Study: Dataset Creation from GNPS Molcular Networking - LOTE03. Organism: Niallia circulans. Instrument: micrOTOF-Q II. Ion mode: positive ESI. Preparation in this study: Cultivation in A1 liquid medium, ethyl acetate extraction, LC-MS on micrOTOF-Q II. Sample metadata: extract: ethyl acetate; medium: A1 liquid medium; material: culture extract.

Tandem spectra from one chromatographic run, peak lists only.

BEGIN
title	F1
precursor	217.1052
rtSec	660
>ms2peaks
1) 103.0480  52
2) 104.0412  15
3) 107.0497  100
4) 108.0495  40
5) 109.0706  25
6) 110.0186  11
7) 112.0308  11
8) 118.0587  14
9) 119.0509  12
10) 130.0487  10
11) 131.0511  11
12) 145.0741  31
13) 173.0750  11
14) 202.0672  12
END

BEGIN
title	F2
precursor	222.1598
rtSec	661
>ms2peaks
1) 91.0476  15
2) 93.0629  5
3) 102.0442  6
4) 103.0507  89
5) 104.0566  5
6) 105.0666  89
7) 106.0708  6
8) 121.0625  100
9) 122.0692  11
10) 130.0667  2
11) 138.0915  2
12) 148.0718  5
END

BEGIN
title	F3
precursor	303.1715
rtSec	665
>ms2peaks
1) 95.0497  5
2) 105.0701  16
3) 106.0765  7
4) 256.1443  5
5) 259.1384  6
6) 267.1489  24
7) 268.1370  12
8) 284.0936  6
9) 285.1669  22
10) 286.0923  17
11) 287.0963  14
12) 288.1218  7
13) 301.1317  9
14) 303.1670  100
END

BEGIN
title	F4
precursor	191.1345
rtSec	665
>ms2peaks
1) 89.0537  5
2) 91.0430  8
3) 103.0524  37
4) 103.9251  3
5) 104.0537  8
6) 105.0681  100
7) 106.0607  24
8) 107.0716  6
9) 117.0766  6
10) 121.0995  7
11) 132.0680  7
END

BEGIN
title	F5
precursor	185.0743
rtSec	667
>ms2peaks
1) 99.0312  8
2) 102.0537  16
3) 103.0603  28
4) 105.0579  6
5) 113.0348  100
6) 114.0279  20
7) 115.0486  12
8) 116.0510  7
9) 118.9355  8
10) 129.0659  8
11) 140.0475  31
12) 141.0578  25
13) 165.0435  7
14) 167.0550  10
END

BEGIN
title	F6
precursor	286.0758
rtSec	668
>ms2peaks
1) 93.0332  12
2) 94.0629  12
3) 103.0542  24
4) 104.0517  13
5) 105.0590  14
6) 108.0328  14
7) 111.0402  12
8) 115.0520  22
9) 124.0341  16
10) 130.0697  24
11) 267.1109  15
12) 269.1306  34
13) 270.1255  33
14) 284.1139  100
END

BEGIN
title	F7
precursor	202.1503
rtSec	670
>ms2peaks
1) 86.0922  54
2) 103.0355  7
3) 105.0800  27
4) 132.0993  100
5) 133.1017  7
6) 156.1285  16
END

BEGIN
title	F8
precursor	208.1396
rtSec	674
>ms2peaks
1) 91.0502  10
2) 93.0660  3
3) 102.0445  8
4) 103.0498  63
5) 104.0564  8
6) 105.0670  10
7) 121.0622  100
8) 122.0682  11
9) 138.0884  9
END

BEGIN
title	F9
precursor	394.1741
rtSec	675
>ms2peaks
1) 103.0525  7
2) 108.0566  11
3) 282.1219  100
4) 283.1191  14
5) 291.0801  7
6) 294.1233  28
7) 299.0814  6
8) 329.1420  6
9) 348.0833  8
10) 366.2014  6
11) 376.1606  40
12) 377.1576  14
13) 378.1140  6
14) 392.1042  68
END

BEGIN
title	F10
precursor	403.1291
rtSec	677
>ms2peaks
1) 105.0674  11
2) 297.1045  7
3) 305.0898  26
4) 341.0950  20
5) 345.1120  8
6) 357.1223  10
7) 360.1089  10
8) 367.1247  7
9) 367.2381  7
10) 370.1178  7
11) 385.1150  100
12) 386.1157  34
13) 387.1175  9
14) 401.1884  7
END

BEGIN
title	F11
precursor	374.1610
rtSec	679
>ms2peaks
1) 91.0491  9
2) 103.0473  19
3) 105.0657  85
4) 117.0302  100
5) 121.0605  52
6) 122.0619  13
7) 145.0279  10
8) 149.0610  17
9) 330.1606  11
10) 355.1608  9
11) 356.1812  15
12) 357.0911  12
13) 372.1910  10
14) 374.1659  29
END

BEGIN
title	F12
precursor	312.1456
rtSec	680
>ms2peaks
1) 103.0544  11
2) 105.0676  20
3) 117.0569  5
4) 121.0592  8
5) 130.0622  5
6) 266.1351  4
7) 281.0762  6
8) 292.2334  8
9) 293.0943  10
10) 294.0965  5
11) 295.1048  10
12) 296.1191  6
13) 310.2283  9
14) 312.1410  100
END

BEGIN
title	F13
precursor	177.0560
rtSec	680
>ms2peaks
1) 103.0447  33
2) 105.0610  100
3) 105.1326  4
4) 106.0675  25
5) 116.0388  17
6) 135.0940  16
END

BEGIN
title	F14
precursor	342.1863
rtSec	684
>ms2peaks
1) 105.0623  100
2) 107.0770  12
3) 122.0925  26
4) 140.0635  13
5) 149.1126  21
6) 153.9952  14
7) 271.2017  19
8) 287.1954  13
9) 296.1171  12
10) 297.1597  32
11) 315.1026  13
12) 322.2156  17
13) 325.1016  45
14) 325.1950  21
END

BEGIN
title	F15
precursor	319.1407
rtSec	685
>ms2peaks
1) 105.0425  28
2) 132.0500  6
3) 178.0632  3
4) 255.1166  2
5) 273.1327  100
6) 274.1363  21
7) 275.1324  2
8) 319.1400  24
END

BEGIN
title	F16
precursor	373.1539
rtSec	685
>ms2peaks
1) 103.0556  3
2) 105.0644  14
3) 121.0583  4
4) 130.0643  19
5) 131.0714  3
6) 260.0584  4
7) 311.0976  3
8) 327.1455  22
9) 328.1427  7
10) 329.1467  3
11) 355.1390  100
12) 356.1382  17
13) 371.2009  3
14) 373.1512  34
END

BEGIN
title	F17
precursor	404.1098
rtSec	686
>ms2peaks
1) 105.0668  59
2) 258.0933  19
3) 270.0850  19
4) 298.1069  21
5) 302.0758  20
6) 326.0965  32
7) 344.0867  27
8) 345.0975  19
9) 349.2195  17
10) 360.0926  18
11) 362.1091  41
12) 370.0994  100
13) 385.1397  42
14) 402.1819  26
END

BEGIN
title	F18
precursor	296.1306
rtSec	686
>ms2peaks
1) 103.0424  57
2) 105.0686  58
3) 108.0293  49
4) 109.0643  73
5) 126.0452  55
6) 136.0619  84
7) 146.0592  54
8) 261.2078  48
9) 262.0991  49
10) 267.0780  73
11) 278.1023  53
12) 280.0847  100
13) 281.0871  51
14) 294.2192  55
END

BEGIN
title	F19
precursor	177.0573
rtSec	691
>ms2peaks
1) 93.0461  18
2) 103.0538  94
3) 105.0623  100
4) 112.0706  36
5) 117.0324  21
END

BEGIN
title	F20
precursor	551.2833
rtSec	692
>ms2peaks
1) 105.0622  18
2) 274.1038  24
3) 296.1370  14
4) 306.0681  15
5) 341.1608  16
6) 344.1516  34
7) 396.1714  15
8) 397.1604  19
9) 417.1275  26
10) 438.2013  64
11) 523.2844  69
12) 548.2737  22
13) 549.2129  21
14) 551.2774  100
END

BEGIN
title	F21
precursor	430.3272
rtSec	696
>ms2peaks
1) 91.0488  2
2) 95.0418  2
3) 98.0957  6
4) 105.0630  5
5) 274.2141  2
6) 294.1930  3
7) 302.2325  5
8) 361.2554  2
9) 411.2106  4
10) 412.2940  4
11) 413.3203  3
12) 414.2003  3
13) 428.2483  33
14) 430.3285  100
END

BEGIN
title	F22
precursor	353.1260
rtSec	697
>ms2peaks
1) 103.0519  5
2) 105.0590  8
3) 120.0707  2
4) 132.0441  2
5) 289.1019  8
6) 307.1193  100
7) 308.1218  18
8) 309.1397  2
9) 353.1275  25
END

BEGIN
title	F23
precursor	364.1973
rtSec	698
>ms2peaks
1) 91.0502  6
2) 105.0674  17
3) 108.0568  5
4) 273.1851  5
5) 275.2026  8
6) 291.1744  8
7) 317.1332  4
8) 318.1212  4
9) 345.1559  5
10) 346.1790  6
11) 347.1180  7
12) 347.2029  7
13) 362.1292  8
14) 364.1948  100
END

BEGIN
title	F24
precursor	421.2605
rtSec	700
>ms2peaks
1) 103.0462  19
2) 109.0577  16
3) 321.2227  19
4) 339.2176  22
5) 349.2127  36
6) 356.1659  15
7) 367.2200  36
8) 375.1511  17
9) 385.2341  31
10) 386.2474  14
11) 402.1200  14
12) 403.2425  100
13) 404.2564  22
14) 419.2364  27
END

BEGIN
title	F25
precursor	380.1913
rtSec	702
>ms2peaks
1) 105.0665  100
2) 162.0613  29
3) 258.1459  30
4) 282.1097  64
5) 283.1084  30
6) 293.1655  29
7) 333.1344  33
8) 334.1987  31
9) 346.1376  87
10) 347.1945  55
11) 362.1430  37
12) 363.1624  37
13) 364.1382  61
14) 378.1787  52
END

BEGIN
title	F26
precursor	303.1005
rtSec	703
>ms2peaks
1) 91.0480  35
2) 94.0313  19
3) 105.0590  12
4) 106.0539  9
5) 107.0404  20
6) 108.0486  14
7) 112.0347  62
8) 113.0418  9
9) 119.0444  34
10) 136.0772  13
11) 257.0919  100
12) 258.0972  45
13) 284.1091  10
14) 285.1129  11
END

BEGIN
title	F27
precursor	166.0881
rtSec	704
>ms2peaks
1) 103.0495  13
2) 104.0556  3
3) 105.0672  100
4) 106.0707  20
END

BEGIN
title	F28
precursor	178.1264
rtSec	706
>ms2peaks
1) 103.0505  33
2) 104.0541  5
3) 105.0673  100
4) 106.0703  29
5) 122.0933  10
END

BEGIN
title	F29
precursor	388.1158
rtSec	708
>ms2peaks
1) 105.0666  20
2) 111.0405  3
3) 268.0803  2
4) 270.0765  3
5) 283.0879  3
6) 298.1199  3
7) 299.1205  2
8) 326.1068  4
9) 340.0792  3
10) 342.1167  5
11) 370.1194  2
12) 371.1214  4
13) 386.1919  4
14) 388.1174  100
END

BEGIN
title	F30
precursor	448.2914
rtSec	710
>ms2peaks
1) 95.0550  3
2) 105.0638  14
3) 107.0763  2
4) 119.0309  3
5) 136.0639  14
6) 293.2035  6
7) 337.2074  2
8) 357.1110  2
9) 412.2892  4
10) 428.1948  5
11) 430.2674  3
12) 432.1795  2
13) 446.2708  100
14) 448.2923  63
END

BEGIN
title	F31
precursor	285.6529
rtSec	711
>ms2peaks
1) 91.0479  12
2) 95.0444  11
3) 103.0576  18
4) 105.0595  12
5) 110.0584  100
6) 111.0630  18
7) 128.0526  13
8) 138.0967  11
9) 146.0408  12
10) 266.1842  11
11) 269.0532  23
12) 269.1150  17
13) 282.1631  11
14) 284.1253  23
END

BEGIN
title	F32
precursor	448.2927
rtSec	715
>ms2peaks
1) 105.0749  3
2) 119.0347  2
3) 120.0779  2
4) 136.0607  12
5) 137.0620  2
6) 293.1999  3
7) 298.1159  2
8) 311.2167  2
9) 388.1175  2
10) 428.2682  3
11) 430.1764  2
12) 432.2001  2
13) 446.2708  19
14) 448.2886  100
END

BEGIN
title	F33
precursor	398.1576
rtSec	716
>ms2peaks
1) 103.0492  24
2) 105.0679  100
3) 120.0769  55
4) 122.0941  6
5) 136.0634  6
6) 263.1197  5
7) 286.1549  5
8) 351.1451  7
9) 353.1611  5
10) 354.1046  5
11) 380.1417  23
12) 381.1483  5
13) 396.1890  7
14) 396.3066  5
END

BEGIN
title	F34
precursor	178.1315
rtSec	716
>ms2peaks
1) 103.0507  27
2) 104.0552  3
3) 105.0681  100
4) 106.0698  21
5) 122.0925  7
END

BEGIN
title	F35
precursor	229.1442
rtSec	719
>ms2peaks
1) 94.0558  6
2) 95.0567  9
3) 96.0635  4
4) 97.0835  2
5) 105.0901  2
6) 107.0491  100
7) 108.0481  14
8) 115.0652  2
9) 121.0723  41
10) 122.0790  60
11) 123.0891  27
12) 135.0946  5
13) 142.1182  2
14) 229.1410  7
END

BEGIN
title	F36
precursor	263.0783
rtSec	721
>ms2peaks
1) 100.0669  15
2) 103.0451  18
3) 105.0636  100
4) 107.0481  15
5) 117.0587  10
6) 120.0728  15
7) 122.0964  13
8) 132.0625  4
9) 136.0003  13
10) 228.0744  14
11) 238.0297  18
12) 261.0975  11
END

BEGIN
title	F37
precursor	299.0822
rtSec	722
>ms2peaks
1) 105.0621  9
2) 106.0935  3
3) 129.0527  14
4) 177.0702  3
5) 268.0761  7
6) 269.0607  4
7) 270.1582  3
8) 271.0722  3
9) 279.0835  4
10) 281.0893  5
11) 282.1187  4
12) 283.1457  3
13) 297.1345  12
14) 299.0833  100
END

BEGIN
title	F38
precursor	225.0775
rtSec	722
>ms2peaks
1) 91.0463  28
2) 94.0605  12
3) 98.0016  7
4) 103.0489  28
5) 104.0473  10
6) 105.0663  100
7) 106.0686  18
8) 107.0628  12
9) 108.0621  8
10) 109.0833  7
11) 121.0770  5
12) 122.0941  19
END

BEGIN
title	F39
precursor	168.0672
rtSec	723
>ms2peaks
1) 94.0615  43
2) 96.0410  79
3) 104.0460  15
4) 105.0590  10
5) 107.0984  9
6) 109.0446  11
7) 112.0416  8
8) 120.0476  16
9) 122.0540  97
10) 126.0523  100
11) 127.0607  11
12) 142.0492  10
13) 150.0523  42
14) 151.0575  20
END

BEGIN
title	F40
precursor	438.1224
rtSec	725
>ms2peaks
1) 105.0646  12
2) 263.0953  6
3) 271.1172  7
4) 295.2048  7
5) 302.1250  8
6) 309.0844  48
7) 310.0898  12
8) 359.1655  8
9) 378.0807  9
10) 403.2146  12
11) 418.2362  7
12) 420.1260  7
13) 422.1421  11
14) 436.2687  100
END

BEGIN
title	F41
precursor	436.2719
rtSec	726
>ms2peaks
1) 95.0746  3
2) 105.0659  5
3) 107.0801  5
4) 109.1059  2
5) 124.0344  16
6) 271.1173  3
7) 275.1351  2
8) 303.1155  2
9) 309.0766  2
10) 353.2316  2
11) 403.1794  3
12) 419.2010  2
13) 434.2509  8
14) 436.2690  100
END

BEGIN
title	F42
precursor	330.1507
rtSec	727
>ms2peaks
1) 103.0511  10
2) 104.0571  5
3) 105.0661  100
4) 106.0707  64
5) 122.0721  3
6) 123.0989  3
7) 126.0525  3
8) 150.0549  2
9) 168.0704  3
10) 330.1527  10
END

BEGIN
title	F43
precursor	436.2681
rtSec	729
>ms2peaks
1) 91.0445  1
2) 105.0634  3
3) 109.0976  2
4) 119.0812  1
5) 124.0355  15
6) 277.2049  3
7) 294.1136  1
8) 381.1996  1
9) 418.2110  1
10) 419.2165  1
11) 420.1409  1
12) 421.1439  1
13) 434.2435  3
14) 436.2682  100
END

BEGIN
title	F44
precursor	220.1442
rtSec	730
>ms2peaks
1) 103.0479  19
2) 104.0477  2
3) 105.0682  100
4) 106.0684  10
5) 122.0933  7
6) 130.0602  3
END

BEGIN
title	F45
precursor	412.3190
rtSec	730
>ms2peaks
1) 97.0634  1
2) 98.0911  9
3) 105.0719  3
4) 107.0749  2
5) 310.1116  1
6) 350.1390  2
7) 368.3027  1
8) 371.1687  2
9) 393.2544  1
10) 395.1160  1
11) 396.1857  2
12) 397.1462  2
13) 410.2319  2
14) 412.3158  100
END

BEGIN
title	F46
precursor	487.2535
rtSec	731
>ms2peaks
1) 95.0424  18
2) 105.0672  28
3) 120.0762  21
4) 305.1064  16
5) 340.1789  21
6) 366.1151  20
7) 374.1738  100
8) 376.1933  26
9) 459.2648  28
10) 468.2209  33
11) 469.1903  20
12) 471.1688  17
13) 472.1646  16
14) 485.1342  39
END

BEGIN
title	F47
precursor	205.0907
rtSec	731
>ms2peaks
1) 91.0498  6
2) 102.0441  14
3) 103.0519  25
4) 104.0562  12
5) 105.0659  100
6) 106.0713  13
7) 107.0381  6
8) 115.0641  7
9) 122.1025  5
10) 128.0477  2
11) 144.0862  5
12) 180.9564  4
END

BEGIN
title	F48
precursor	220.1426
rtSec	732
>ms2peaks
1) 103.0507  37
2) 105.0667  100
3) 106.0700  11
4) 107.0666  3
5) 122.0935  3
END

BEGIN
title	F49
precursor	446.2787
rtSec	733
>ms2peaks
1) 105.0641  3
2) 136.0588  13
3) 293.2211  5
4) 298.0789  2
5) 311.2138  4
6) 323.0937  3
7) 358.1410  3
8) 411.1786  3
9) 427.1567  4
10) 428.2644  5
11) 430.1103  3
12) 444.2492  12
13) 444.3824  4
14) 446.2749  100
END

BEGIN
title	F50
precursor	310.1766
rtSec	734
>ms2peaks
1) 93.0580  11
2) 94.0209  100
3) 95.0238  10
4) 105.0676  12
5) 262.1638  11
6) 263.0814  47
7) 264.0907  20
8) 275.2158  19
9) 281.0891  48
10) 282.0976  11
11) 291.1823  19
12) 292.1422  10
13) 294.1187  17
14) 308.1994  14
END

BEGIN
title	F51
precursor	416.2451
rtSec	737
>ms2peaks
1) 105.0631  6
2) 290.1154  3
3) 300.1572  4
4) 329.1198  5
5) 337.2740  3
6) 356.1465  3
7) 371.1311  4
8) 371.2434  3
9) 398.1939  5
10) 399.1340  21
11) 400.1444  8
12) 414.1961  5
13) 414.3252  8
14) 416.2411  100
END

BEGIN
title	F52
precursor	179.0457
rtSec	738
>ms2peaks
1) 103.0511  15
2) 105.0673  100
3) 106.0701  10
4) 122.0934  3
END

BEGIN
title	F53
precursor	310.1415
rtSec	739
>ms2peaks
1) 94.0251  51
2) 103.0616  8
3) 105.0640  17
4) 112.0380  100
5) 113.0594  14
6) 122.0212  17
7) 140.0352  53
8) 141.0354  8
9) 151.0483  28
10) 179.0396  12
11) 263.0891  11
12) 275.1769  9
13) 281.0984  17
14) 291.1870  16
END

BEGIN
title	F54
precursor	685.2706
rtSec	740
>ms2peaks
1) 280.1039  14
2) 308.0918  13
3) 340.0914  14
4) 351.0965  35
5) 382.2526  13
6) 383.1233  31
7) 520.1981  22
8) 548.1807  86
9) 549.1970  29
10) 552.2585  19
11) 670.3069  18
12) 682.3507  18
13) 683.3818  24
14) 685.2791  100
END

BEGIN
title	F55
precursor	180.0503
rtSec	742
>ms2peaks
1) 103.0505  16
2) 104.0536  2
3) 105.0672  100
4) 106.0708  17
5) 122.0931  4
END

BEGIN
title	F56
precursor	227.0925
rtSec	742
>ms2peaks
1) 93.0503  38
2) 102.0386  47
3) 103.0731  52
4) 105.0498  35
5) 108.0737  40
6) 111.0418  68
7) 128.0601  100
8) 129.0632  63
9) 130.0696  84
10) 140.0363  49
11) 142.0419  38
12) 154.0612  59
13) 155.0578  66
14) 185.0702  33
END

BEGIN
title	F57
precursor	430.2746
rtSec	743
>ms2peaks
1) 103.0377  5
2) 111.0749  5
3) 136.0633  9
4) 244.0885  6
5) 295.2164  5
6) 306.2327  5
7) 310.1040  5
8) 314.1246  5
9) 411.1964  5
10) 412.1945  7
11) 413.3334  5
12) 414.1805  5
13) 428.3486  42
14) 430.2783  100
END

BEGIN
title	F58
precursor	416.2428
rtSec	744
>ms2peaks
1) 105.0695  2
2) 263.1379  3
3) 274.1754  5
4) 284.1655  2
5) 288.1938  1
6) 292.1937  2
7) 300.1519  1
8) 330.1828  1
9) 370.2345  3
10) 396.3217  1
11) 398.2351  5
12) 399.2281  3
13) 414.3277  14
14) 416.2420  100
END

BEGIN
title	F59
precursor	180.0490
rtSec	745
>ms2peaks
1) 103.0504  16
2) 104.0552  2
3) 105.0674  100
4) 106.0709  14
5) 122.0937  2
END

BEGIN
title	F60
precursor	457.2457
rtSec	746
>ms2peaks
1) 105.0618  5
2) 280.1507  4
3) 283.1350  4
4) 293.1886  3
5) 302.1483  100
6) 303.1523  14
7) 304.1589  4
8) 316.0894  3
9) 342.1597  3
10) 370.1663  3
11) 412.1836  3
12) 439.0880  3
13) 440.1697  4
14) 455.2140  5
END
